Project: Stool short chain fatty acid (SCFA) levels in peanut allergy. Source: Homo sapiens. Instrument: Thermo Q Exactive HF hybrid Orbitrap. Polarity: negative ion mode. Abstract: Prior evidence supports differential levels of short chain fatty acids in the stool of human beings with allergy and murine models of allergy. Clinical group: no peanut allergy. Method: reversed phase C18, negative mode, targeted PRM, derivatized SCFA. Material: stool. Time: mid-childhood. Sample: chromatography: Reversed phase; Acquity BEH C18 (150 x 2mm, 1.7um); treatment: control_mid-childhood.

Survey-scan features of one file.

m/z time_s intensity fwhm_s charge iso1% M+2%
288.9534 375 4.7e3 34 - - -
353.9590 375 1.1e4 3 - - -
166.0138 375 5.0e3 44 - - -
336.8910 375 4.3e3 10 - - -
356.8882 375 4.3e3 15 - - -
201.0764 376 4.3e3 12 - - -
171.8314 376 4.1e3 4 - - -
226.0695 376 3.9e3 5 - - -
164.0346 376 3.8e3 8 - - -
170.8326 376 3.5e3 2 - - -
355.9567 376 9.3e3 3 - - -
198.1131 376 3.5e3 7 - - -
166.9260 376 7.7e3 12 - - -
234.9341 377 5.1e3 63 - - -
257.9087 377 3.8e3 3 - - -
172.9818 377 3.8e3 2 - - -
239.1287 377 4.2e3 4 - - -
180.9229 377 6.7e3 5 - - -
194.9882 378 4.2e3 17 - - -
475.8378 378 3.6e3 1 - - -
289.8857 378 3.6e3 5 - - -
354.8962 378 3.9e3 18 - - -
261.8926 378 4.4e3 6 - - -
453.8555 378 4.1e3 9 - - -
242.8746 378 3.5e3 6 - - -
265.8511 379 8.1e3 65 - - -
302.0785 379 6.0e3 3 - - -
294.1291 379 3.9e3 2 - - -
216.0128 379 3.6e3 8 - - -
195.0600 379 3.5e3 6 - - -
323.0999 379 5.7e3 2 - - -
390.8923 379 4.2e3 12 - - -
197.0812 379 3.9e3 7 - - -
344.1101 380 5.4e3 2 - - -
321.9118 380 3.7e3 12 - - -
201.1128 380 3.5e3 3 - - -
287.0788 380 1.4e4 3 - - -
401.0717 380 1.2e4 2 - - -
363.8762 380 4.1e3 10 - - -
226.9003 380 4.2e3 4 - - -
